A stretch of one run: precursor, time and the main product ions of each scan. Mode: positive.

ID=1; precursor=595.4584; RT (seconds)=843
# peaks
595.453/100
389.225/1
389.194/1
319.156/1
313.198/11
310.307/2
255.151/1
237.107/1
216.921/1
207.100/1

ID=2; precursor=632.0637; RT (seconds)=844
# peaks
632.058/100
628.417/6
377.219/11
333.190/8
254.140/7
226.952/7
210.119/7
177.113/8
144.078/5
133.084/6

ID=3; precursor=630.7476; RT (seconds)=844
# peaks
628.765/79
628.445/71
628.416/79
628.096/95
627.480/47
283.170/47
199.099/43
188.103/57
177.112/100
133.084/71

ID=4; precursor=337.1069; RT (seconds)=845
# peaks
337.104/100
335.184/15
335.151/10
293.202/11
289.175/8
249.122/8
247.002/9
221.118/9
221.082/13
135.003/8

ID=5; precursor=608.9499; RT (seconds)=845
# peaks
607.449/27
606.404/25
588.375/22
543.378/26
429.285/25
233.173/23
231.195/37
226.950/35
175.130/48
173.154/100

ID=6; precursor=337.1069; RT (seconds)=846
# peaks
337.105/100
292.153/9
291.209/6
268.998/9
241.084/7
221.075/7
181.082/10
148.114/8
132.986/7
124.074/9

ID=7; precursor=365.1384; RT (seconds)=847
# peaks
365.134/100
363.148/6
300.192/4
279.027/5
243.099/9
196.107/5
183.965/6
158.960/14
109.100/5
107.051/5

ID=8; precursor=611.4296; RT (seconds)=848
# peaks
611.422/100
609.435/1
588.700/1
588.367/1
588.030/1
173.152/1

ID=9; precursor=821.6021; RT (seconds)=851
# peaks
821.596/100
819.572/1
226.951/2

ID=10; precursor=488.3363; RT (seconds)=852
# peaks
488.332/100
486.359/1
485.375/1
445.352/1
444.352/1
226.951/1
218.921/1
216.923/2
158.963/1
133.085/1

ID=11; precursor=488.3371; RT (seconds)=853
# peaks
488.332/100
482.267/2
481.258/2
445.362/2
444.355/5
421.239/1
226.955/2
166.086/1
158.960/1
133.084/3

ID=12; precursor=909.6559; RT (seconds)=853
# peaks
909.648/100
906.703/1
905.695/1
498.903/2
430.913/6
362.926/5
294.941/2
226.951/15
177.111/1
133.086/3

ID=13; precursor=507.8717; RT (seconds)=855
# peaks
481.260/51
419.228/15
377.216/33
333.190/27
283.174/30
188.102/20
177.112/100
166.088/24
144.077/30
133.087/99

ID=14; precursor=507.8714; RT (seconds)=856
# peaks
481.263/39
377.215/47
375.194/21
333.193/37
283.168/33
221.136/33
188.105/43
177.111/97
166.093/30
133.085/100

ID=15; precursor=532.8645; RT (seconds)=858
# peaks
532.860/100
525.284/4
481.256/3
378.214/2
377.212/3
221.137/2
177.112/7
166.090/3
144.078/4
133.088/5

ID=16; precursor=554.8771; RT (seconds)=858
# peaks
554.873/100
513.397/2
421.240/3
221.133/3
188.103/4
177.110/7
166.086/3
144.077/4
134.090/2
133.087/4

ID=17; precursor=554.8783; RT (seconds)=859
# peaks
554.873/100
525.287/3
481.259/2
421.243/2
377.214/7
221.136/3
177.112/8
166.090/3
144.076/4
133.087/8

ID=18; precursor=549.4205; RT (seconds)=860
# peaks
525.278/27
421.247/21
377.216/54
337.097/19
283.178/29
221.137/45
177.111/87
166.091/20
144.075/30
133.085/100

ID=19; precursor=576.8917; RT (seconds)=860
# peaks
576.887/100
569.321/4
421.242/2
377.213/7
375.206/3
333.189/2
210.124/2
177.113/3
144.077/4
133.086/5

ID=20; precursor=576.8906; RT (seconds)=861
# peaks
576.885/100
574.384/4
573.864/5
421.235/3
377.214/5
333.188/3
221.140/5
177.113/9
166.091/4
133.086/6

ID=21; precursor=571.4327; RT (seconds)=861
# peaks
525.289/15
421.236/14
377.210/13
333.194/14
309.193/13
188.102/21
177.111/48
166.088/24
144.071/17
133.086/100

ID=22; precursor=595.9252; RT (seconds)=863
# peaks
377.203/43
353.213/30
341.340/50
284.173/29
251.088/33
188.108/41
177.113/98
175.096/41
155.102/36
133.086/100

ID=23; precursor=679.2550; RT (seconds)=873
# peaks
370.335/6
367.139/11
366.137/18
365.136/100
338.113/16
337.106/46
336.801/5
323.091/5
294.217/5
184.076/5

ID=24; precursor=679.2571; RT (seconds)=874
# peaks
633.734/5
564.787/4
510.684/5
505.422/6
419.710/6
367.148/14
366.134/19
365.136/100
337.104/55
321.132/4

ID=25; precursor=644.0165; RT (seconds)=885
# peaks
644.013/100
641.439/7
493.331/8
473.566/7
353.824/7
293.037/7
269.947/9
229.073/11
190.114/11
149.063/7

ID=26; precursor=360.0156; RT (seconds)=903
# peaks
357.206/7
307.993/12
307.241/7
289.005/7
212.956/6
167.029/6
164.078/24
163.075/100
149.058/19
105.035/42

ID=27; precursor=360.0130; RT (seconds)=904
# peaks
341.847/5
327.993/4
315.127/4
301.119/6
269.017/5
165.993/5
164.081/15
163.076/100
149.059/16
105.035/30

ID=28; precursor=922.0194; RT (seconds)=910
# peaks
922.006/100
861.732/7
643.990/8
622.037/13
609.879/7
590.594/7
538.719/8
355.926/8
310.791/7
132.986/7

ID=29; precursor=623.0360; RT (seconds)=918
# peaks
623.032/100
558.016/25
541.009/10
540.006/82
477.990/30
475.993/21
455.989/14
415.976/11
413.977/11
393.971/17

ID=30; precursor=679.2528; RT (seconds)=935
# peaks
629.337/3
463.261/3
451.001/3
427.980/4
366.138/18
365.134/100
338.110/6
337.102/39
330.926/4
243.099/4

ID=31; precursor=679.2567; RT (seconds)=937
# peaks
622.019/9
602.016/6
590.652/5
558.006/5
483.767/5
366.140/19
365.138/100
338.106/10
337.103/67
243.096/7

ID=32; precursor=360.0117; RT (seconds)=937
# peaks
341.036/7
304.861/6
302.037/6
252.089/7
215.021/7
164.080/15
163.075/66
149.057/14
106.039/14
105.034/100

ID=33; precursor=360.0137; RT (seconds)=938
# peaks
316.889/4
290.840/4
257.258/4
164.079/4
163.075/100
155.072/4
150.059/5
149.062/14
106.039/4
105.034/35

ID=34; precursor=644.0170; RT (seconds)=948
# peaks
644.012/100
602.032/13
468.969/8
410.973/6
393.991/7
315.124/12
232.997/7
194.937/7
175.037/8
149.059/24

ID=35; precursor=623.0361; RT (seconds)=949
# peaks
623.031/100
558.016/30
540.006/91
477.990/34
475.994/21
455.989/17
415.971/11
413.977/15
393.971/17
331.953/11

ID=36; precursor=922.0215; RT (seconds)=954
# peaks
922.008/100
650.015/6
623.048/7
622.032/7
522.794/8
443.791/6
301.931/6
290.814/7
225.104/6
129.055/8

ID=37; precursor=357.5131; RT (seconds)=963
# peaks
324.228/6
287.013/7
267.942/6
263.134/7
247.932/9
246.927/6
214.950/7
163.075/49
149.064/7
105.034/100

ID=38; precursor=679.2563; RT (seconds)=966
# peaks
640.990/5
622.067/4
622.029/6
367.087/4
366.134/17
365.137/100
339.103/4
338.105/6
337.106/61
163.079/4

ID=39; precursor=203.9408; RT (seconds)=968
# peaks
203.940/100
186.930/8
185.927/58
184.942/9
183.937/13
168.923/13
167.919/24
150.920/8
149.906/19
148.952/10

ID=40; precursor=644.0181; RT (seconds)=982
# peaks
629.756/29
621.999/30
602.028/100
541.917/30
476.826/33
476.753/30
456.999/33
315.113/29
312.662/31
149.058/77

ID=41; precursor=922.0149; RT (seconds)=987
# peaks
922.013/100
810.549/8
708.974/7
623.018/8
622.028/10
610.508/9
607.012/6
555.593/7
199.057/6
149.056/7

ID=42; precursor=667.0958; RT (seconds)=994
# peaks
623.045/11
622.031/100
540.010/13

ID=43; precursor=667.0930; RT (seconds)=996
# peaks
623.034/14
622.030/100
540.011/13

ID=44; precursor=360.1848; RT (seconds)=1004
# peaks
299.840/6
291.873/5
253.005/7
189.965/6
185.937/5
164.077/10
163.075/100
149.060/16
133.976/5
105.035/99

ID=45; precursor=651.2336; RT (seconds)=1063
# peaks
622.026/21
476.756/6
474.845/8
440.163/6
340.124/8
338.108/38
337.106/100
336.983/9
326.833/6
159.970/6

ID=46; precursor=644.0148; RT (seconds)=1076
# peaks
644.010/100
508.937/5
501.801/5
478.664/7
452.185/6
337.104/6
319.857/6
149.060/12
149.034/6
105.032/7

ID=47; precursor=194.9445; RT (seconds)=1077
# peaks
171.015/4
152.118/3
136.047/12
135.044/100
109.063/3
108.052/6
107.050/30

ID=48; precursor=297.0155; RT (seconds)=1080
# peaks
260.956/34
259.975/11
258.973/100
256.979/21
242.945/29
240.963/65
224.930/9
222.950/20
206.920/11
204.939/10

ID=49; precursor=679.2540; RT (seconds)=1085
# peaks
622.047/6
520.121/5
409.072/4
367.143/6
366.141/24
365.971/4
365.135/100
338.112/20
337.103/55
294.003/4

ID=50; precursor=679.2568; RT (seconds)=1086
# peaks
622.022/5
475.281/3
474.785/5
375.103/3
367.134/3
366.140/21
365.134/100
355.120/3
338.106/7
337.105/34

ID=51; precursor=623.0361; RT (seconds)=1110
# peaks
623.033/100
558.017/31
540.006/90
477.989/36
475.993/23
455.985/22
415.974/16
413.978/14
393.969/25
331.954/14

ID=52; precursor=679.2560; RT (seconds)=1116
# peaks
438.739/4
366.144/25
366.100/4
365.195/5
365.136/100
338.107/10
337.102/48
321.270/3
283.267/3
168.104/4

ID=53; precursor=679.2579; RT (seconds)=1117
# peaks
661.876/4
482.423/3
427.327/3
366.137/16
365.135/100
339.113/5
338.104/13
337.105/54
243.103/7
137.056/3

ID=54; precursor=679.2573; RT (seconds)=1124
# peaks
366.136/18
365.190/5
365.135/100
338.111/8
337.106/44
295.142/4
184.076/4
97.104/3

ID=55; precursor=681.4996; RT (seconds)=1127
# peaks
366.139/16
365.136/100
338.103/9
337.105/51
222.141/5
221.138/7
178.114/8
177.114/5
133.087/26
97.099/6

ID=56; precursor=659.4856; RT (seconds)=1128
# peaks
385.367/25
327.202/15
283.175/29
265.161/17
221.136/31
199.129/21
178.115/18
177.112/76
166.090/16
133.086/100

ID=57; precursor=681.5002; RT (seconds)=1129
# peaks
366.141/22
365.136/100
338.117/8
337.103/76
221.141/7
188.109/6
177.114/15
144.076/8
133.087/13
117.092/10

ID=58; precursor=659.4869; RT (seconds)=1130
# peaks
419.222/12
385.368/12
283.175/16
265.169/12
221.138/13
219.120/12
188.104/19
177.113/47
166.092/17
133.086/100

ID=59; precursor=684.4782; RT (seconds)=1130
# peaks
684.486/14
681.282/14
377.220/16
365.138/24
337.107/39
221.134/14
177.113/100
146.091/15
144.078/22
133.086/38

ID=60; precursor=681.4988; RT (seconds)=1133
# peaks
366.136/22
365.136/100
337.105/51
283.173/14
221.140/24
178.115/17
177.113/43
146.091/11
144.077/19
133.086/68

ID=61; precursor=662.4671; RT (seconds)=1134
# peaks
377.212/24
341.341/35
337.097/41
283.175/20
221.138/42
188.104/21
178.113/20
177.112/100
146.094/25
133.086/94

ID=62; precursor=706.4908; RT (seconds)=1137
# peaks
694.996/14
528.432/26
421.241/16
365.134/36
283.173/22
221.135/14
210.114/19
177.112/61
166.089/33
133.087/100

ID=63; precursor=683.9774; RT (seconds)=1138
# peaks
683.970/13
421.237/13
337.109/18
265.163/14
221.139/26
188.107/21
177.114/86
166.090/26
144.078/16
133.086/100

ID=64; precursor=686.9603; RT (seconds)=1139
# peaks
686.953/100
630.345/12
629.343/17
377.217/13
283.176/16
210.115/18
188.104/13
177.113/21
144.077/14
133.085/30

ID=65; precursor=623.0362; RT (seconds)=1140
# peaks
623.032/100
558.016/28
541.012/10
540.006/91
477.990/30
475.995/18
455.989/17
415.975/11
413.977/18
393.973/16

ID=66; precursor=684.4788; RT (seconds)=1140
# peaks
681.269/12
341.337/13
337.108/14
283.178/16
221.139/23
210.117/14
177.111/73
155.100/12
144.077/15
133.087/100

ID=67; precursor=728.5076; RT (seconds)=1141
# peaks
709.582/11
708.575/18
547.525/23
546.523/24
280.264/17
263.254/16
262.252/100
188.102/14
177.111/23
133.085/40

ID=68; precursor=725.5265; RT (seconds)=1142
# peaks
708.580/32
546.523/40
529.516/13
528.506/13
263.258/26
262.253/100
221.139/19
177.111/34
166.091/17
133.085/42

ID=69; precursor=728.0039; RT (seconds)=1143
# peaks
727.997/17
708.577/24
547.530/17
546.521/53
263.258/16
262.253/100
221.136/24
188.102/22
177.112/76
133.086/69

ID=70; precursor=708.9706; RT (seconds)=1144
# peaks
708.967/100
705.986/12
377.212/11
365.137/13
283.176/11
221.136/10
177.112/25
166.089/13
144.076/12
133.084/29

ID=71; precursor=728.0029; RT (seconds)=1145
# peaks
727.996/20
708.581/20
547.526/17
546.524/28
262.251/100
221.138/29
188.104/28
177.112/69
166.089/15
133.086/48

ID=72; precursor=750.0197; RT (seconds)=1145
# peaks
750.014/20
747.535/21
309.187/24
283.176/19
221.141/28
210.116/19
188.105/22
177.113/100
155.101/19
133.086/100

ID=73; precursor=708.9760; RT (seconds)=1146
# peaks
708.966/100
706.984/8
706.490/12
705.992/12
377.214/11
365.135/26
221.139/13
177.112/32
166.091/15
133.088/16

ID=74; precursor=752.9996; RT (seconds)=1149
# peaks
752.994/100
750.514/12
749.581/9
377.215/9
210.115/10
188.101/17
177.111/19
166.089/22
144.078/9
133.087/14

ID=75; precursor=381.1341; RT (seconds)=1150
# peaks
381.130/100
365.269/2
336.231/8
292.165/2
291.178/6
279.188/2
279.160/2
208.100/3
180.094/2
112.073/3

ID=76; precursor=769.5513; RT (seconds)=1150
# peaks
769.545/31
341.343/34
327.199/25
283.173/21
265.169/21
221.138/46
199.128/28
188.103/21
177.112/79
133.086/100

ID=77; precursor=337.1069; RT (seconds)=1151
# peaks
337.103/100
335.335/8
335.227/8
263.167/8
237.081/8
235.171/10
235.139/6
210.997/7
152.061/6
106.037/8

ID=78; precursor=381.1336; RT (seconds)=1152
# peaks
381.131/100
336.230/19
291.169/18
279.171/7
236.131/7
224.159/8
207.128/6
206.074/6
121.060/6
119.024/6

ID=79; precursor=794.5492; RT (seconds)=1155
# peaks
794.542/38
792.062/23
327.199/22
221.137/26
188.103/32
177.112/71
144.078/30
134.089/20
133.086/100
131.069/22

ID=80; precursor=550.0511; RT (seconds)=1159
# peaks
507.275/15
377.211/41
283.175/16
221.139/35
210.115/26
188.102/14
177.111/73
166.088/15
133.086/100
124.081/16

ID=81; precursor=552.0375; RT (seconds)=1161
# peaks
421.243/21
377.211/39
375.194/19
333.191/24
283.173/18
221.138/27
188.103/27
177.112/56
144.075/45
133.086/100

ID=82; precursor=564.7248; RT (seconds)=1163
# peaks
369.353/29
310.310/33
299.305/28
283.175/30
282.280/36
221.134/43
188.104/44
177.113/100
144.078/27
133.086/89

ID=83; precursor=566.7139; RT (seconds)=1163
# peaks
369.353/42
333.189/29
310.311/38
299.306/32
282.278/45
221.138/28
188.103/41
177.111/68
144.077/46
133.086/100

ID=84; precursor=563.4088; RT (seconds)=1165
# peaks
377.214/23
333.189/20
310.310/22
283.179/27
282.278/34
221.137/40
188.104/47
177.112/80
166.090/26
133.085/100

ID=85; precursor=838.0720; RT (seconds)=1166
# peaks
838.062/71
835.593/34
221.137/76
199.124/28
188.102/52
177.114/80
175.130/31
173.155/62
133.085/100
117.091/49

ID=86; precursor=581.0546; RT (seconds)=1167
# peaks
421.241/33
377.212/45
333.191/30
221.139/55
210.118/32
177.114/100
175.095/31
166.091/38
144.077/51
133.086/91

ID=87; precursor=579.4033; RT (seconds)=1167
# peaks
421.242/29
419.221/21
377.216/44
283.177/25
232.128/26
221.142/26
188.104/29
177.111/86
166.090/33
133.087/100

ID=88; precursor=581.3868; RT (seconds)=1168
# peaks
421.235/64
377.212/73
333.184/54
283.170/50
232.128/56
188.102/52
177.111/100
166.088/80
133.084/97
117.092/51

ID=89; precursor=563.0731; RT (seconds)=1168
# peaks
377.212/37
333.185/27
310.307/18
283.176/35
282.282/30
221.138/50
188.101/19
178.117/17
177.113/100
133.085/94

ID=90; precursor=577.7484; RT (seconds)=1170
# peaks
421.242/23
333.190/15
327.200/18
283.176/28
262.255/14
221.142/37
199.123/17
188.103/24
177.112/93
133.087/100

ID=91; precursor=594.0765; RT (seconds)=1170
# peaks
333.189/26
310.314/38
283.175/35
221.139/49
210.118/34
188.105/40
177.113/100
166.089/24
144.079/49
133.087/91

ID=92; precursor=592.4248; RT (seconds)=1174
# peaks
377.211/18
341.339/16
283.172/16
221.136/29
199.095/16
188.103/19
177.114/38
166.088/44
133.086/100
124.079/22

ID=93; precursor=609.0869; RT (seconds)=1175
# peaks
463.248/17
419.221/17
377.214/27
333.191/22
283.175/19
221.137/29
188.102/45
177.112/81
166.090/26
133.085/100

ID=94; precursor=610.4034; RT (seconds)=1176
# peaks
421.241/39
377.213/27
333.185/37
283.174/51
221.138/45
210.117/51
177.113/100
166.088/31
144.077/68
133.086/79

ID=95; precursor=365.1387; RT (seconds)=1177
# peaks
365.136/100
350.198/5
322.173/7
321.182/6
306.260/7
306.181/6
195.102/7
165.050/6
141.070/6
109.067/9

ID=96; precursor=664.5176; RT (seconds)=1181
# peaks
661.457/17
429.283/25
365.137/34
311.293/16
233.171/33
231.194/73
175.134/20
173.154/100
117.094/21
115.112/30

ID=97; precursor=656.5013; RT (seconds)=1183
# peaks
636.585/23
338.110/16
337.114/14
319.223/14
233.174/18
175.132/25
174.166/15
173.154/100
117.090/19
115.112/19

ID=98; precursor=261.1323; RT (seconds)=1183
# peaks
261.130/100
243.140/7
194.101/7
167.072/10
153.011/8
135.119/7
133.076/8
130.049/8
123.079/9
121.103/9

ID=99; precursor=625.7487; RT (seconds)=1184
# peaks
624.038/17
623.032/100
622.028/96
540.003/9
377.217/11
283.174/10
188.103/16
177.112/18
166.090/16
133.086/33

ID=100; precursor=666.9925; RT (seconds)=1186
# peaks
429.279/10
289.240/13
243.179/9
233.175/18
232.199/8
231.194/38
175.134/10
173.153/100
117.091/28
115.112/31

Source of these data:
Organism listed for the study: Colostethus panamansis
Instrument: maXis
Extract: ethyl acetate
Setting: dorsal skin
Medium: R2A broth
Study: 3D molecular cartography of the Panamanian rocket frog Colostethus panamansis (Dendrobatidae)
